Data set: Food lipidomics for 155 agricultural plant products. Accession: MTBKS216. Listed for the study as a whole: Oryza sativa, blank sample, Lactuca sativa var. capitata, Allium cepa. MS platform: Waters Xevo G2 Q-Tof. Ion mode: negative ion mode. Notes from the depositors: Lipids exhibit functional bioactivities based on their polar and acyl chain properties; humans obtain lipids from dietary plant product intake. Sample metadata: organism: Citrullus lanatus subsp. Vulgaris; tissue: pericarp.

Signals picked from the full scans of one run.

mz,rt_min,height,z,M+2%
498.073,2.42,5.2e2,-,-
259.817,2.42,4.3e2,-,-
162.837,2.42,3.5e2,-,-
158.974,2.42,3.9e2,-,-
243.898,2.43,5.7e2,-,-
378.147,2.43,3.8e2,-,-
406.144,2.44,3.3e2,-,-
299.200,2.44,2.2e2,-,-
141.866,2.44,3.4e2,-,-
144.882,2.45,3.0e2,-,-
783.460,2.45,2.4e2,-,-
263.890,2.45,2.3e2,-,-
133.039,2.45,3.6e2,-,-
144.879,2.46,2.6e2,-,-
206.972,2.46,1.8e2,-,-
341.913,2.46,1.8e2,-,-
299.867,2.47,3.8e2,-,-
646.422,2.47,2.6e2,-,-
671.456,2.47,1.8e2,-,-
610.366,2.48,2.9e2,-,-
130.041,2.48,1.8e2,-,-
636.423,2.48,6.5e2,1,-
740.469,2.48,2.3e2,-,-
110.040,2.48,2.1e2,-,-
168.892,2.49,3.5e2,-,-
141.870,2.49,1.7e2,-,-
164.836,2.50,2.1e2,-,-
144.924,2.50,2.0e2,-,-
623.392,2.50,1.7e2,-,-
259.815,2.51,3.8e2,-,-
322.716,2.51,3.2e2,-,-
490.112,2.51,2.4e2,-,-
101.932,2.51,2.2e2,-,-
299.871,2.51,1.7e2,-,-
158.973,2.51,5.5e2,-,-
746.456,2.52,6.1e2,-,-
158.977,2.53,5.5e2,-,-
134.038,2.53,4.8e2,-,-
456.133,2.53,3.3e2,-,-
652.414,2.53,3.2e2,-,-
137.009,2.53,2.9e2,-,-
121.043,2.53,1.9e2,-,-
634.416,2.53,2.3e2,-,-
148.051,2.53,2.7e2,-,-
299.201,2.54,2.1e2,-,-
324.717,2.54,3.9e2,-,-
144.882,2.55,4.2e2,-,-
605.388,2.55,2.4e2,-,-
160.843,2.56,4.7e2,-,-
136.050,2.56,1.9e2,-,-
107.025,2.57,3.6e2,-,-
158.972,2.57,3.2e2,-,-
106.041,2.57,1.9e2,-,-
610.374,2.57,1.7e2,-,-
257.821,2.58,6.5e2,-,-
635.410,2.58,2.9e2,-,-
201.801,2.58,2.5e2,-,-
693.447,2.58,1.9e2,-,-
243.898,2.59,5.1e2,-,-
320.715,2.59,4.4e2,-,-
160.840,2.59,2.6e2,-,-
187.861,2.59,2.4e2,-,-
146.966,2.59,3.0e2,-,-
654.433,2.60,4.6e2,-,-
299.863,2.60,3.8e2,-,-
872.538,2.60,2.9e2,-,-
162.839,2.61,3.0e2,-,-
324.717,2.61,2.2e2,-,-
222.832,2.61,1.9e2,-,-
634.410,2.61,5.2e2,-,-
223.838,2.62,3.5e2,-,-
158.974,2.62,4.3e2,-,-
322.712,2.62,3.4e2,-,-
101.935,2.62,2.8e2,-,-
142.883,2.62,2.4e2,-,-
669.453,2.62,2.4e2,-,-
785.487,2.63,3.0e2,-,-
107.024,2.63,1.7e2,-,-
320.718,2.63,3.1e2,-,-
695.454,2.63,3.1e2,-,-
320.712,2.64,3.4e2,-,-
263.887,2.64,4.5e2,-,-
107.028,2.65,1.8e2,-,-
148.051,2.66,2.0e2,-,-
110.035,2.66,1.9e2,-,-
784.466,2.67,4.0e2,-,-
261.889,2.67,2.7e2,-,-
322.723,2.67,3.2e2,-,-
169.878,2.67,2.8e2,-,-
243.900,2.68,4.6e2,-,-
182.838,2.68,1.9e2,-,-
299.202,2.69,1.8e2,-,-
121.043,2.69,3.0e2,-,-
220.846,2.69,2.0e2,-,-
199.805,2.70,5.9e2,-,-
380.163,2.70,3.7e2,-,-
671.466,2.70,3.2e2,-,-
123.054,2.70,2.5e2,-,-
427.164,2.70,2.0e2,-,-
442.072,2.71,4.6e2,-,-
322.715,2.71,3.4e2,-,-
408.156,2.72,2.9e2,-,-
967.556,2.72,2.3e2,-,-
134.892,2.74,5.9e2,-,-
144.881,2.74,4.8e2,-,-
121.039,2.74,2.2e2,-,-
223.837,2.74,2.9e2,-,-
101.934,2.75,2.2e2,-,-
158.976,2.75,4.8e2,-,-
261.893,2.75,3.0e2,-,-
164.837,2.75,2.5e2,-,-
144.924,2.76,2.6e2,-,-
162.839,2.76,2.5e2,-,-
189.859,2.76,2.3e2,-,-
297.866,2.76,4.2e2,-,-
695.473,2.76,2.1e2,-,-
303.940,2.76,1.7e2,-,-
848.535,2.77,3.1e2,-,-
142.879,2.78,4.9e2,-,-
465.302,2.78,3.2e2,1,-
259.817,2.78,2.5e2,-,-
245.893,2.78,4.3e2,-,-
146.882,2.79,1.9e2,-,-
318.712,2.80,1.7e2,-,-
121.040,2.80,2.1e2,-,-
299.868,2.81,5.8e2,-,-
137.009,2.81,4.6e2,-,-
847.477,2.81,3.3e2,-,-
257.819,2.82,6.1e2,-,-
148.052,2.82,2.3e2,-,-
856.538,2.82,2.2e2,-,-
798.491,2.82,3.1e2,-,-
299.863,2.83,2.0e2,-,-
695.464,2.83,1.8e2,-,-
918.566,2.84,1.7e2,-,-
828.497,2.84,1.7e2,-,-
243.898,2.84,3.8e2,-,-
123.056,2.84,1.8e2,-,-
162.842,2.85,2.7e2,-,-
158.974,2.86,4.8e2,-,-
144.881,2.86,4.6e2,-,-
263.889,2.86,1.8e2,-,-
430.626,2.87,3.3e2,-,-
259.815,2.87,2.5e2,-,-
106.041,2.87,1.9e2,-,-
944.586,2.88,4.2e2,-,-
261.896,2.88,2.5e2,-,-
146.965,2.88,2.4e2,-,-
320.716,2.88,3.2e2,-,-
661.430,2.88,1.8e2,-,-
134.036,2.89,2.8e2,-,-
101.934,2.89,2.7e2,-,-
182.835,2.89,1.9e2,-,-
142.882,2.89,3.1e2,-,-
322.715,2.89,2.9e2,-,-
245.899,2.90,3.4e2,-,-
403.165,2.90,1.7e2,-,-
356.165,2.90,6.3e2,-,-
840.523,2.90,2.2e2,-,-
594.391,2.90,2.1e2,-,-
134.897,2.90,1.8e2,-,-
374.134,2.91,5.0e2,-,-
357.163,2.91,2.6e2,-,-
144.922,2.91,2.2e2,-,-
255.823,2.92,6.4e2,-,-
299.203,2.92,3.7e2,-,-
418.076,2.92,2.9e2,-,-
418.069,2.92,4.6e2,-,-
669.451,2.92,4.4e2,-,-
107.027,2.92,3.6e2,-,-
320.721,2.93,2.5e2,-,-
858.527,2.94,3.7e2,-,-
774.490,2.95,5.7e2,-,-
841.482,2.95,4.1e2,-,-
121.042,2.95,3.5e2,-,-
903.445,2.95,1.9e2,-,-
160.842,2.95,4.4e2,-,-
806.512,2.95,1.9e2,-,-
257.822,2.96,4.9e2,-,-
322.715,2.96,3.5e2,-,-
223.839,2.96,2.5e2,-,-
136.052,2.96,3.5e2,-,-
187.855,2.96,2.8e2,-,-
840.535,2.96,2.6e2,-,-
833.512,2.96,2.0e2,-,-
834.506,2.96,1.9e2,-,-
862.529,2.96,1.8e2,-,-
868.514,2.97,4.9e2,-,-
672.471,2.97,2.1e2,-,-
805.505,2.97,5.3e2,-,-
220.847,2.97,2.6e2,-,-
853.508,2.98,3.2e2,-,-
843.493,2.98,2.9e2,-,-
842.486,2.98,2.8e2,-,-
148.052,2.98,2.6e2,-,-
107.024,2.98,4.7e2,-,-
856.535,2.98,2.9e2,-,-
853.520,2.98,2.8e2,-,-
669.459,2.98,2.3e2,-,-
827.495,2.98,3.1e2,-,-
789.507,2.98,1.8e2,-,-
608.377,2.99,5.9e2,-,-
789.521,2.99,1.8e2,-,-
257.819,3.00,5.2e2,-,-
868.500,3.00,3.0e2,-,-
259.817,3.00,2.5e2,-,-
282.248,3.00,4.2e2,-,-
609.373,3.00,3.1e2,-,-
732.242,3.00,2.2e2,-,-
827.505,3.00,2.2e2,-,-
823.474,3.00,1.8e2,-,-
768.492,3.00,1.8e2,-,-
255.823,3.01,6.4e2,-,-
381.176,3.01,3.7e2,-,-
826.489,3.01,2.4e2,-,-
106.043,3.01,2.4e2,-,-
610.380,3.01,2.1e2,-,-
833.500,3.01,2.0e2,-,-
299.863,3.01,1.7e2,-,-
144.880,3.01,3.6e2,-,-
410.181,3.01,2.8e2,-,-
142.879,3.01,2.0e2,-,-
109.037,3.02,6.2e2,-,-
159.976,3.02,2.4e2,-,-
146.964,3.02,1.9e2,-,-
200.860,3.02,1.7e2,-,-
858.528,3.03,3.3e2,-,-
847.495,3.03,2.2e2,-,-
123.056,3.03,2.1e2,-,-
169.876,3.03,2.0e2,-,-
322.712,3.03,2.5e2,-,-
829.501,3.03,1.7e2,-,-
299.198,3.04,2.7e2,-,-
160.841,3.04,2.6e2,-,-
430.632,3.04,1.8e2,-,-
142.884,3.05,2.4e2,-,-
106.039,3.05,2.6e2,-,-
695.470,3.05,1.9e2,-,-
947.596,3.06,4.2e2,1,-
671.465,3.06,2.5e2,1,-
946.605,3.06,6.0e2,-,-
261.888,3.06,2.9e2,-,-
821.543,3.07,1.8e2,-,-
870.550,3.07,5.2e2,-,-
220.852,3.07,3.4e2,-,-
144.885,3.07,2.8e2,-,-
861.575,3.07,2.2e2,-,-
106.041,3.08,5.6e2,-,-
162.842,3.08,2.6e2,-,-
255.820,3.09,5.3e2,-,-
102.935,3.09,2.3e2,-,-
981.529,3.09,2.3e2,-,-
956.516,3.09,2.2e2,-,-
843.558,3.09,1.9e2,-,-
106.037,3.09,1.9e2,-,-
663.454,3.09,3.2e2,-,-
671.473,3.09,2.4e2,-,-
963.599,3.09,2.1e2,-,-
991.567,3.10,3.1e2,-,-
136.052,3.10,2.1e2,-,-
225.800,3.10,1.9e2,-,-
130.042,3.10,2.5e2,-,-
146.966,3.10,1.9e2,-,-
180.840,3.10,5.8e2,-,-
605.400,3.10,4.9e2,-,-
255.823,3.10,3.4e2,-,-
322.709,3.10,3.3e2,-,-
261.895,3.10,1.7e2,-,-
930.583,3.11,1.8e2,-,-
946.592,3.11,4.5e2,-,-
142.879,3.12,1.9e2,-,-
859.564,3.13,5.7e2,-,-
243.901,3.13,2.1e2,-,-
162.838,3.13,2.0e2,-,-
805.525,3.15,5.1e2,-,-
637.414,3.15,2.7e2,-,-
123.056,3.15,2.6e2,-,-
144.886,3.15,2.1e2,-,-
843.553,3.15,1.7e2,-,-
320.714,3.16,2.3e2,-,-
636.414,3.17,3.4e2,-,-
231.932,3.17,2.2e2,-,-
139.009,3.18,2.4e2,-,-
148.050,3.18,2.4e2,-,-
822.534,3.19,4.8e2,-,-
633.432,3.19,2.7e2,-,-
243.897,3.19,2.0e2,-,-
115.925,3.19,1.7e2,-,-
842.558,3.19,3.7e2,-,-
744.477,3.19,2.8e2,-,-
160.842,3.19,1.8e2,-,-
822.521,3.19,3.2e2,-,-
671.464,3.19,2.9e2,-,-
137.007,3.20,2.9e2,-,-
922.468,3.20,2.1e2,-,-
144.920,3.20,1.7e2,-,-
134.035,3.21,2.5e2,-,-
599.389,3.22,5.6e2,-,-
123.059,3.22,3.0e2,-,-
297.869,3.22,2.2e2,-,-
923.598,3.23,3.8e2,-,-
932.513,3.23,3.2e2,-,-
299.201,3.23,2.4e2,-,-
121.042,3.23,2.3e2,-,-
939.593,3.24,3.9e2,-,-
819.567,3.24,2.7e2,-,-
816.549,3.24,1.9e2,-,-
819.552,3.25,4.9e2,-,-
935.458,3.25,3.0e2,-,-
124.052,3.25,2.4e2,-,-
818.519,3.26,3.3e2,-,-
622.429,3.27,3.0e2,-,-
734.258,3.27,2.5e2,-,-
873.565,3.27,2.4e2,-,-
634.432,3.28,4.5e2,-,-
637.431,3.28,2.1e2,-,-
860.551,3.29,2.6e2,-,-
107.024,3.29,2.5e2,-,-
737.259,3.29,2.2e2,-,-
698.278,3.29,1.8e2,-,-
829.489,3.31,4.1e2,-,-
142.879,3.31,3.5e2,-,-
671.462,3.31,3.0e2,-,-
746.503,3.31,3.3e2,-,-
199.806,3.32,4.9e2,-,-
830.520,3.33,2.8e2,-,-
158.972,3.33,6.4e2,-,-
148.051,3.33,2.2e2,-,-
144.882,3.34,4.1e2,-,-
736.261,3.34,4.1e2,-,-
738.274,3.35,2.4e2,-,-
663.440,3.35,2.3e2,-,-
144.921,3.35,1.7e2,-,-
1187.845,3.37,6.4e2,-,-
1134.606,3.37,3.7e2,-,-
824.546,3.37,3.5e2,-,-
651.453,3.37,2.4e2,-,-
1190.850,3.37,2.4e2,-,-
142.884,3.37,2.0e2,-,-
849.572,3.38,4.9e2,-,-
1135.590,3.38,1.9e2,-,-
803.494,3.38,1.7e2,-,-
787.497,3.40,6.0e2,1,-
802.478,3.40,4.8e2,-,-
320.716,3.40,4.0e2,-,-
121.042,3.40,3.3e2,-,-
841.550,3.40,2.9e2,-,-
967.562,3.41,3.3e2,-,-
299.201,3.41,2.8e2,-,-
159.976,3.41,2.2e2,-,-
134.035,3.41,2.1e2,-,-
136.052,3.41,1.8e2,-,-
772.512,3.42,3.7e2,-,-
322.715,3.42,2.9e2,-,-
142.881,3.42,1.9e2,-,-
905.603,3.42,1.9e2,-,-
255.822,3.43,4.1e2,-,-
771.525,3.43,3.1e2,-,-
789.499,3.43,3.1e2,-,-
106.043,3.43,2.1e2,-,-
221.843,3.44,4.8e2,-,-
219.846,3.44,4.7e2,-,-
144.927,3.44,2.3e2,-,-
107.024,3.45,2.5e2,-,-
636.461,3.45,3.2e2,-,-
136.055,3.45,1.9e2,-,-
199.806,3.46,4.6e2,-,-
148.054,3.46,2.2e2,-,-
160.842,3.46,2.0e2,-,-
142.886,3.46,2.6e2,-,-
324.713,3.46,1.9e2,-,-
318.716,3.47,3.2e2,-,-
320.719,3.47,2.7e2,-,-
625.426,3.47,1.7e2,-,-
730.495,3.47,3.3e2,-,-
904.603,3.47,2.6e2,-,-
905.588,3.47,2.0e2,-,-
257.820,3.47,5.0e2,-,-
243.902,3.48,2.9e2,-,-
144.884,3.48,2.7e2,-,-
865.511,3.48,2.8e2,1,-
729.465,3.48,2.1e2,-,-
123.056,3.48,2.0e2,-,-
805.501,3.49,5.2e2,-,-
127.051,3.49,1.8e2,-,-
144.875,3.50,2.3e2,-,-
1049.580,3.51,3.7e2,-,-
142.880,3.51,1.9e2,-,-
1021.590,3.53,4.3e2,-,-
959.344,3.53,2.6e2,-,-
182.835,3.55,2.5e2,-,-
820.515,3.58,5.7e2,-,-
789.511,3.58,3.9e2,-,-
974.549,3.58,3.6e2,-,-
148.048,3.58,2.6e2,-,-
840.514,3.60,5.1e2,-,-
860.542,3.60,4.0e2,-,-
681.443,3.60,3.8e2,-,-
130.044,3.63,2.0e2,-,-
137.008,3.63,1.7e2,-,-
